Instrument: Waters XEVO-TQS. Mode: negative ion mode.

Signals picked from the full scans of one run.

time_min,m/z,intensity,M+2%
1.45,483.076,1.3e8,-
1.45,483.268,1.3e8,-
1.45,482.756,1.3e8,-
1.45,483.332,1.3e8,-
1.45,482.692,1.2e8,-
1.45,483.460,1.1e8,-
1.45,483.396,1.1e8,-
1.45,483.524,9.9e7,-
1.45,482.628,8.6e7,-
1.45,483.588,7.4e7,-
1.45,482.564,6.8e7,-
1.45,483.652,5.3e7,-
1.45,483.716,4.8e7,-
1.45,484.164,4.3e7,-
1.45,483.972,4.2e7,-
1.45,484.036,4.2e7,-
1.45,483.844,4.0e7,-
1.45,484.356,4.0e7,-
1.45,483.780,3.9e7,-
1.45,483.908,3.9e7,-
1.45,484.228,3.8e7,-
1.45,484.100,3.7e7,-
1.45,484.292,3.6e7,-
1.45,484.420,2.5e7,-
1.45,484.484,2.4e7,-
1.45,482.500,2.2e7,-
1.45,484.548,2.0e7,-
1.45,484.612,1.5e7,-
1.45,564.946,1.1e7,-
1.45,565.138,1.0e7,-
1.45,484.676,9.8e6,-
1.45,565.010,9.8e6,-
1.45,565.202,9.6e6,-
1.49,480.963,5.7e7,-
1.49,480.835,5.2e7,-
1.49,481.091,5.0e7,-
1.49,481.027,4.8e7,-
1.49,481.219,4.7e7,-
1.49,480.899,4.7e7,-
1.49,481.283,4.6e7,-
1.49,481.155,4.2e7,-
1.49,481.348,3.9e7,-
1.49,480.771,3.8e7,-
1.49,480.707,3.8e7,-
1.49,481.412,3.8e7,-
1.49,480.643,3.6e7,-
1.49,481.476,2.6e7,-
1.49,481.540,2.5e7,-
1.49,480.579,2.3e7,-
1.49,481.604,2.0e7,-
1.49,480.515,1.5e7,-
1.49,482.116,1.4e7,-
1.49,481.668,1.4e7,-
1.49,481.796,1.0e7,-
1.63,58.570,2.1e7,-
1.85,705.893,1.9e7,-
1.89,480.003,2.0e7,-
1.89,480.387,1.9e7,-
1.89,480.323,1.9e7,-
1.89,480.131,1.9e7,-
1.89,706.277,1.9e7,-
1.89,479.747,1.5e7,-
1.89,766.252,1.0e7,-
1.89,766.380,1.0e7,-
1.89,480.643,9.8e6,-
1.93,478.083,1.3e8,-
1.93,478.211,1.3e8,-
1.93,478.019,1.3e8,-
1.93,478.275,1.3e8,-
1.93,477.955,1.2e8,-
1.93,477.891,1.2e8,-
1.93,478.147,1.2e8,-
1.93,478.339,1.2e8,-
1.93,477.827,1.2e8,-
1.93,478.403,1.2e8,-
1.93,477.763,1.2e8,-
1.93,477.699,8.8e7,-
1.93,478.467,8.6e7,-
1.93,478.531,8.4e7,-
1.93,477.635,7.7e7,-
1.93,478.595,5.8e7,-
1.93,477.571,5.2e7,-
1.93,478.659,4.3e7,-
1.93,742.121,4.2e7,-
1.93,742.313,4.2e7,-
1.93,478.723,4.1e7,-
1.93,741.993,4.0e7,-
1.93,741.929,4.0e7,-
1.93,742.249,4.0e7,-
1.93,742.505,4.0e7,-
1.93,478.787,3.9e7,-
1.93,479.107,3.9e7,-
1.93,742.057,3.8e7,-
1.93,479.299,3.8e7,-
1.93,479.235,3.8e7,-
1.93,479.043,3.7e7,-
1.93,478.851,3.5e7,-
1.93,479.171,3.4e7,-
1.93,741.865,3.3e7,-
1.93,742.569,3.2e7,-
1.93,478.915,3.1e7,-
1.93,479.363,3.1e7,-
1.93,478.979,3.0e7,-
1.93,742.633,2.9e7,-
1.93,741.801,2.9e7,-
1.93,479.427,2.8e7,-
1.93,741.737,2.7e7,-
1.93,479.491,2.7e7,-
1.93,742.761,2.7e7,-
1.93,479.555,2.1e7,-
1.93,479.619,2.0e7,-
1.93,479.683,1.9e7,-
1.93,744.041,1.8e7,-
1.93,744.361,1.6e7,-
1.93,743.017,1.6e7,-
1.93,742.825,1.6e7,-
1.93,744.105,1.6e7,-
1.93,742.889,1.6e7,-
1.93,744.297,1.6e7,-
1.93,744.489,1.5e7,-
1.93,743.081,1.5e7,-
1.93,744.169,1.5e7,-
1.93,743.977,1.5e7,-
1.93,744.425,1.5e7,-
1.93,743.145,1.5e7,-
1.93,743.209,1.4e7,-
1.93,744.233,1.4e7,-
1.93,744.553,1.4e7,-
1.93,743.913,1.4e7,-
1.93,743.593,1.3e7,-
1.93,743.785,1.3e7,-
1.93,743.273,1.3e7,-
1.93,743.849,1.3e7,-
1.93,743.721,1.3e7,-
1.93,743.529,1.3e7,-
1.93,743.337,1.2e7,-
1.93,743.465,1.2e7,-
1.93,743.657,1.2e7,-
1.93,743.401,1.2e7,-
1.93,744.681,1.1e7,-
1.93,744.617,9.6e6,-
1.98,452.542,1.3e8,-
1.98,452.478,1.3e8,-
1.98,452.414,1.3e8,-
1.98,452.350,1.3e8,-
1.98,452.286,1.3e8,-
1.98,452.222,1.3e8,-
1.98,452.158,1.3e8,-
1.98,452.030,1.3e8,-
1.98,451.966,1.3e8,-
1.98,452.094,1.3e8,-
1.98,451.902,1.3e8,-
1.98,451.646,1.3e8,-
1.98,451.710,1.3e8,-
1.98,451.774,1.3e8,-
1.98,451.838,1.3e8,-
1.98,452.606,1.3e8,-
1.98,451.582,1.3e8,-
1.98,452.670,1.3e8,-
1.98,453.182,1.1e8,-
1.98,452.734,1.1e8,-
1.98,453.246,1.1e8,-
1.98,453.054,1.1e8,-
1.98,453.310,1.0e8,-
1.98,452.990,9.9e7,-
1.98,452.862,9.6e7,-
1.98,452.926,9.6e7,-
1.98,452.798,9.6e7,-
1.98,453.118,9.5e7,-
1.98,453.374,9.0e7,-
1.98,453.438,7.8e7,-
1.98,453.502,6.7e7,-
1.98,453.566,4.9e7,-
1.98,742.185,4.2e7,-
1.98,742.377,3.6e7,-
1.98,742.441,3.6e7,-
1.98,453.630,3.4e7,-
1.98,453.694,2.9e7,-
1.98,453.822,2.0e7,-
1.98,453.758,2.0e7,-
1.98,453.950,2.0e7,-
1.98,453.886,1.9e7,-
1.98,742.697,1.9e7,-
1.98,454.142,1.9e7,-
1.98,509.897,1.7e7,-
1.98,454.270,1.7e7,-
1.98,454.078,1.7e7,-
1.98,454.206,1.7e7,-
1.98,510.025,1.6e7,-
1.98,742.953,1.6e7,-
1.98,741.673,1.5e7,-
1.98,454.014,1.5e7,-
1.98,454.334,1.5e7,-
1.98,454.398,1.5e7,-
1.98,510.217,1.4e7,-
1.98,134.759,1.2e7,-
1.98,509.769,1.2e7,-
1.98,134.631,1.2e7,-
1.98,454.526,1.2e7,-
1.98,134.823,1.1e7,-
